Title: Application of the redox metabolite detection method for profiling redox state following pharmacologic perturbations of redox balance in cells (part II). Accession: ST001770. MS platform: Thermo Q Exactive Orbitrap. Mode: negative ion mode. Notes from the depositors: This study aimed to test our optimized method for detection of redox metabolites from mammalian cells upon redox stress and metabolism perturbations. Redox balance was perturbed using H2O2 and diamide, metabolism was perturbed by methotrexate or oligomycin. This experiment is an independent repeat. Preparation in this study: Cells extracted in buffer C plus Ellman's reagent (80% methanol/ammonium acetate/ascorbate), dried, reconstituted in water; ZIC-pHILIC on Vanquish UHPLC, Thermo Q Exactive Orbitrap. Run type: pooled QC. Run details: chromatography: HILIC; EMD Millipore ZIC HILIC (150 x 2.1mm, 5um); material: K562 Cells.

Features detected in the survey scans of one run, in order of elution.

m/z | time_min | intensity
556.929 | 6.14 | 7.4e4
240.013 | 6.14 | 7.2e4
280.044 | 6.14 | 7.0e4
553.973 | 6.14 | 6.0e4
372.971 | 6.14 | 5.9e4
381.032 | 6.14 | 5.6e4
295.026 | 6.14 | 5.3e4
371.066 | 6.14 | 4.7e4
223.077 | 6.14 | 4.5e4
229.977 | 6.14 | 4.4e4
600.982 | 6.14 | 4.0e4
244.007 | 6.14 | 3.9e4
493.069 | 6.14 | 3.9e4
515.063 | 6.16 | 7.6e4
449.016 | 6.16 | 6.1e4
464.991 | 6.16 | 3.4e4
301.042 | 6.18 | 2.2e5
501.925 | 6.18 | 7.4e4
283.069 | 6.18 | 6.7e4
325.041 | 6.18 | 5.9e4
228.987 | 6.18 | 5.3e4
248.973 | 6.18 | 5.0e4
382.969 | 6.18 | 4.9e4
239.988 | 6.18 | 4.8e4
376.134 | 6.18 | 4.6e4
452.067 | 6.18 | 4.2e4
490.148 | 6.18 | 4.0e4
234.995 | 6.20 | 8.9e4
324.034 | 6.21 | 1.2e5
237.008 | 6.21 | 9.1e4
183.987 | 6.21 | 8.7e4
298.157 | 6.21 | 7.1e4
272.026 | 6.21 | 7.0e4
122.025 | 6.21 | 6.7e4
213.997 | 6.21 | 6.1e4
228.205 | 6.21 | 4.6e4
475.059 | 6.21 | 3.6e4
274.988 | 6.21 | 3.5e4
225.065 | 6.23 | 1.2e5
323.024 | 6.23 | 4.4e4
190.010 | 6.25 | 2.6e5
187.073 | 6.25 | 1.4e5
177.092 | 6.25 | 1.0e5
250.033 | 6.25 | 4.3e4
185.118 | 6.25 | 4.3e4
136.040 | 6.29 | 1.4e5
255.982 | 6.29 | 1.2e5
154.088 | 6.29 | 6.9e4
179.989 | 6.29 | 6.3e4
456.940 | 6.29 | 4.3e4
208.008 | 6.29 | 4.1e4
205.984 | 6.29 | 4.0e4
265.057 | 6.29 | 3.5e4
111.009 | 6.32 | 4.5e5
81.046 | 6.32 | 3.4e5
144.030 | 6.32 | 2.5e5
192.034 | 6.32 | 5.6e4
242.176 | 6.32 | 4.9e4
221.119 | 6.32 | 3.8e4
146.025 | 6.32 | 3.8e4
336.058 | 6.34 | 1.2e5
126.020 | 6.36 | 1.3e5
185.112 | 6.36 | 1.2e5
295.975 | 6.36 | 6.1e4
199.098 | 6.36 | 5.9e4
203.020 | 6.36 | 5.1e4
389.013 | 6.36 | 5.0e4
317.079 | 6.36 | 4.2e4
275.980 | 6.36 | 3.4e4
121.051 | 6.40 | 4.5e5
318.933 | 6.40 | 2.6e5
116.929 | 6.40 | 1.2e5
387.822 | 6.40 | 1.1e5
144.111 | 6.40 | 9.1e4
105.046 | 6.40 | 8.2e4
396.971 | 6.40 | 8.1e4
176.002 | 6.40 | 5.9e4
316.740 | 6.40 | 5.3e4
315.082 | 6.40 | 5.2e4
152.035 | 6.40 | 5.1e4
389.820 | 6.40 | 4.8e4
319.053 | 6.40 | 4.4e4
242.078 | 6.40 | 3.8e4
300.922 | 6.40 | 3.7e4
215.838 | 6.40 | 3.6e4
116.035 | 6.43 | 3.2e5
74.025 | 6.43 | 1.6e5
168.028 | 6.43 | 1.4e5
297.071 | 6.43 | 1.2e5
231.024 | 6.43 | 1.2e5
239.060 | 6.43 | 1.0e5
157.087 | 6.43 | 9.6e4
208.021 | 6.43 | 9.3e4
98.025 | 6.43 | 9.1e4
104.035 | 6.43 | 6.3e4
273.992 | 6.43 | 5.3e4
185.082 | 6.43 | 4.9e4
168.013 | 6.43 | 4.6e4
170.028 | 6.43 | 4.5e4
286.055 | 6.43 | 4.2e4
84.046 | 6.43 | 3.7e4
256.094 | 6.47 | 3.4e4
137.036 | 6.51 | 1.8e5
119.035 | 6.51 | 1.5e5
116.960 | 6.51 | 7.3e4
124.992 | 6.54 | 2.8e5
203.068 | 6.54 | 2.7e5
172.025 | 6.54 | 5.0e4
88.040 | 6.54 | 3.8e4
359.002 | 6.54 | 3.5e4
295.886 | 6.58 | 1.1e5
163.062 | 6.58 | 9.1e4
226.084 | 6.58 | 7.0e4
166.958 | 6.58 | 4.5e4
146.082 | 6.65 | 1.4e5
155.046 | 6.65 | 9.6e4
180.958 | 6.65 | 5.9e4
189.088 | 6.65 | 5.6e4
153.031 | 6.65 | 5.1e4
145.124 | 6.65 | 4.2e4
210.987 | 6.65 | 3.9e4
235.134 | 6.67 | 4.6e4
228.932 | 6.69 | 1.9e5
265.044 | 6.69 | 5.9e4
223.029 | 6.69 | 5.7e4
200.174 | 6.69 | 5.0e4
259.130 | 6.71 | 1.1e5
111.009 | 6.73 | 4.1e5
353.037 | 6.73 | 5.4e4
334.897 | 6.73 | 4.2e4
149.046 | 6.73 | 4.0e4
161.009 | 6.76 | 3.1e5
171.066 | 6.76 | 6.2e4
593.961 | 6.76 | 5.1e4
290.945 | 6.76 | 4.6e4
292.192 | 6.76 | 4.6e4
228.000 | 6.76 | 4.2e4
180.034 | 6.80 | 2.1e5
162.960 | 6.80 | 8.9e4
140.978 | 6.80 | 7.5e4
155.108 | 6.80 | 5.4e4
354.051 | 6.80 | 4.4e4
377.984 | 6.80 | 3.9e4
349.053 | 6.80 | 3.7e4
111.009 | 6.83 | 4.2e5
75.009 | 6.83 | 3.5e5
194.991 | 6.83 | 1.2e5
192.034 | 6.83 | 7.8e4
157.026 | 6.83 | 6.0e4
372.062 | 6.83 | 3.7e4
258.945 | 6.85 | 4.9e4
130.087 | 6.87 | 3.1e5
159.067 | 6.87 | 8.5e4
280.069 | 6.87 | 8.1e4
336.328 | 6.87 | 6.2e4
244.906 | 6.87 | 5.1e4
207.139 | 6.87 | 5.0e4
384.062 | 6.87 | 4.8e4
116.067 | 6.87 | 4.5e4
113.036 | 6.87 | 4.2e4
272.019 | 6.87 | 3.3e4
95.980 | 6.91 | 9.8e4
458.903 | 6.91 | 7.9e4
143.072 | 6.91 | 7.0e4
206.950 | 6.91 | 6.0e4
312.012 | 6.91 | 5.4e4
233.078 | 6.91 | 4.3e4
143.046 | 6.91 | 4.2e4
111.009 | 6.94 | 4.3e5
122.086 | 6.94 | 1.7e5
304.068 | 6.94 | 8.1e4
297.883 | 6.94 | 7.7e4
238.128 | 6.94 | 7.6e4
294.994 | 6.94 | 5.3e4
192.023 | 6.98 | 2.7e5
188.940 | 6.98 | 2.7e5
294.904 | 6.98 | 7.3e4
204.914 | 6.98 | 7.3e4
152.023 | 6.98 | 4.5e4
318.966 | 6.98 | 3.7e4
325.043 | 6.98 | 3.6e4
100.986 | 7.02 | 3.4e5
156.943 | 7.02 | 1.0e5
213.002 | 7.02 | 1.0e5
222.915 | 7.02 | 6.3e4
252.994 | 7.02 | 5.8e4
173.057 | 7.02 | 5.2e4
246.930 | 7.02 | 5.2e4
253.145 | 7.02 | 4.0e4
144.976 | 7.02 | 4.0e4
115.004 | 7.05 | 2.1e5
187.098 | 7.05 | 1.2e5
193.024 | 7.05 | 6.6e4
111.009 | 7.09 | 4.2e5
334.023 | 7.09 | 1.5e5
233.030 | 7.09 | 4.1e4
242.028 | 7.13 | 3.2e5
122.968 | 7.13 | 2.2e5
168.050 | 7.13 | 6.7e4
355.001 | 7.13 | 6.0e4
384.098 | 7.13 | 4.0e4
192.973 | 7.13 | 3.4e4
394.993 | 7.13 | 3.4e4
289.029 | 7.15 | 3.5e5
239.140 | 7.16 | 1.3e5
784.155 | 7.16 | 1.1e5
391.572 | 7.16 | 5.2e4
238.109 | 7.16 | 4.0e4
236.125 | 7.16 | 3.8e4
90.971 | 7.20 | 1.6e5
208.986 | 7.20 | 1.3e5
206.047 | 7.20 | 1.0e5
245.039 | 7.20 | 6.9e4
278.011 | 7.20 | 6.5e4
133.087 | 7.20 | 6.5e4
251.101 | 7.20 | 6.0e4
253.996 | 7.20 | 5.8e4
365.978 | 7.20 | 4.3e4
319.968 | 7.20 | 3.9e4
145.014 | 7.24 | 2.1e5
120.070 | 7.24 | 1.3e5
365.037 | 7.24 | 1.2e5
172.047 | 7.24 | 1.1e5
260.013 | 7.24 | 1.0e5
325.985 | 7.24 | 7.5e4
364.053 | 7.24 | 7.4e4
172.143 | 7.24 | 5.6e4
116.060 | 7.24 | 5.6e4
212.039 | 7.24 | 5.4e4
485.204 | 7.24 | 5.4e4
269.099 | 7.24 | 4.9e4
123.902 | 7.24 | 4.7e4
115.053 | 7.24 | 4.1e4
154.049 | 7.24 | 4.1e4
188.093 | 7.24 | 4.0e4
178.992 | 7.24 | 3.9e4
288.073 | 7.24 | 3.7e4
188.024 | 7.24 | 3.6e4
219.969 | 7.24 | 3.5e4
154.036 | 7.24 | 3.5e4
467.193 | 7.24 | 3.5e4
191.039 | 7.24 | 3.4e4
238.031 | 7.25 | 4.9e4
294.135 | 7.25 | 4.7e4
429.152 | 7.27 | 1.5e5
103.999 | 7.27 | 1.3e5
114.061 | 7.27 | 7.0e4
187.109 | 7.27 | 4.3e4
265.057 | 7.27 | 3.6e4
348.030 | 7.29 | 6.9e4
411.142 | 7.29 | 6.7e4
573.117 | 7.31 | 1.6e5
275.041 | 7.31 | 9.0e4
107.050 | 7.31 | 3.7e4
187.061 | 7.31 | 3.5e4
286.054 | 7.34 | 1.2e5
185.969 | 7.34 | 6.4e4
414.043 | 7.34 | 4.4e4
391.093 | 7.34 | 3.8e4
357.093 | 7.34 | 3.4e4
99.009 | 7.38 | 3.9e5
242.041 | 7.38 | 3.7e5
112.988 | 7.38 | 2.9e5
168.078 | 7.38 | 1.7e5
204.088 | 7.38 | 1.1e5
427.087 | 7.38 | 9.2e4
173.043 | 7.38 | 5.8e4
265.044 | 7.38 | 5.6e4
320.076 | 7.38 | 4.9e4
94.993 | 7.38 | 4.6e4
174.041 | 7.38 | 4.1e4
194.082 | 7.38 | 3.8e4
354.118 | 7.38 | 3.7e4
236.106 | 7.38 | 3.7e4
361.126 | 7.38 | 3.4e4
372.095 | 7.40 | 2.2e5
246.062 | 7.40 | 9.6e4
332.076 | 7.40 | 5.2e4
586.181 | 7.40 | 4.1e4
354.084 | 7.42 | 3.9e5
190.094 | 7.42 | 3.3e5
405.105 | 7.42 | 3.1e5
391.155 | 7.42 | 1.8e5
171.030 | 7.42 | 1.5e5
170.997 | 7.42 | 1.4e5
376.066 | 7.42 | 1.2e5
186.087 | 7.42 | 1.2e5
351.075 | 7.42 | 1.0e5
229.959 | 7.42 | 8.9e4
163.040 | 7.42 | 8.1e4
218.023 | 7.42 | 7.1e4
260.039 | 7.42 | 6.9e4
394.076 | 7.42 | 5.8e4
236.024 | 7.42 | 5.8e4
467.079 | 7.42 | 5.7e4
258.015 | 7.42 | 5.5e4
370.946 | 7.42 | 5.3e4
338.026 | 7.42 | 5.3e4
144.002 | 7.42 | 5.0e4
189.077 | 7.42 | 4.8e4
212.076 | 7.42 | 4.5e4
215.020 | 7.42 | 4.4e4
421.080 | 7.42 | 4.1e4
608.163 | 7.42 | 4.0e4
392.061 | 7.42 | 3.8e4
302.065 | 7.42 | 3.8e4
119.050 | 7.42 | 3.7e4
360.105 | 7.42 | 3.5e4
348.006 | 7.44 | 6.4e4
399.098 | 7.44 | 3.9e4
265.074 | 7.45 | 1.0e5
300.026 | 7.45 | 7.0e4
301.996 | 7.45 | 5.5e4
413.137 | 7.45 | 4.4e4
398.048 | 7.45 | 4.3e4
124.988 | 7.45 | 4.0e4
292.083 | 7.45 | 3.7e4
146.025 | 7.45 | 3.6e4
311.116 | 7.45 | 3.6e4
297.047 | 7.47 | 3.1e5
279.036 | 7.47 | 1.1e5
243.045 | 7.47 | 3.9e4
308.013 | 7.49 | 1.6e5
219.032 | 7.49 | 7.5e4
220.047 | 7.49 | 7.2e4
374.997 | 7.49 | 4.5e4
326.012 | 7.51 | 4.4e4
149.046 | 7.53 | 3.9e5
74.994 | 7.53 | 1.2e5
341.073 | 7.53 | 9.0e4
212.024 | 7.53 | 6.7e4
323.063 | 7.53 | 4.9e4
204.914 | 7.56 | 4.0e4
172.958 | 7.60 | 4.6e4
222.915 | 7.63 | 6.5e4
246.930 | 7.63 | 5.0e4
283.069 | 7.63 | 4.7e4
294.904 | 7.63 | 3.9e4
312.012 | 7.63 | 3.5e4
101.024 | 7.67 | 3.2e5
180.958 | 7.67 | 7.3e4
140.966 | 7.67 | 6.5e4
259.005 | 7.71 | 1.2e5
152.981 | 7.71 | 7.8e4
233.030 | 7.71 | 4.8e4
111.009 | 7.74 | 4.7e5
71.014 | 7.74 | 4.6e5
113.024 | 7.74 | 1.5e5
222.099 | 7.74 | 8.2e4
383.115 | 7.78 | 6.6e4
130.015 | 7.82 | 2.9e5
143.035 | 7.82 | 1.6e5
254.698 | 7.82 | 1.2e5
132.030 | 7.82 | 9.5e4
151.997 | 7.82 | 8.2e4
176.028 | 7.82 | 6.7e4
162.041 | 7.82 | 6.4e4
382.064 | 7.82 | 5.0e4
224.083 | 7.82 | 4.4e4
91.040 | 7.82 | 3.8e4
263.041 | 7.82 | 3.4e4
403.556 | 7.84 | 2.3e5
366.110 | 7.85 | 3.9e5
173.093 | 7.85 | 3.1e5
353.073 | 7.85 | 2.0e5
808.123 | 7.85 | 1.8e5
131.035 | 7.85 | 1.1e5
242.052 | 7.85 | 1.0e5
379.070 | 7.85 | 9.8e4
283.030 | 7.85 | 9.3e4
370.100 | 7.85 | 6.9e4
137.987 | 7.85 | 5.3e4
207.034 | 7.85 | 4.6e4
253.093 | 7.85 | 4.5e4
238.109 | 7.85 | 4.1e4
371.084 | 7.85 | 4.0e4
196.075 | 7.85 | 3.8e4
417.189 | 7.87 | 6.7e4
460.901 | 7.87 | 3.4e4
315.094 | 7.89 | 4.3e5
153.017 | 7.89 | 2.9e5
215.033 | 7.89 | 2.8e5
161.046 | 7.89 | 2.5e5
137.034 | 7.89 | 1.5e5
322.083 | 7.89 | 1.5e5
217.030 | 7.89 | 1.2e5
135.024 | 7.89 | 1.1e5
200.068 | 7.89 | 5.4e4
157.012 | 7.89 | 5.2e4
191.039 | 7.89 | 3.9e4
414.542 | 7.89 | 3.7e4
306.936 | 7.89 | 3.5e4
345.068 | 7.93 | 1.1e5
135.025 | 7.93 | 1.1e5
172.977 | 7.93 | 7.5e4
125.025 | 7.93 | 6.4e4
95.014 | 7.93 | 6.3e4
344.103 | 7.93 | 5.4e4
156.999 | 7.93 | 5.2e4
293.050 | 7.93 | 5.1e4
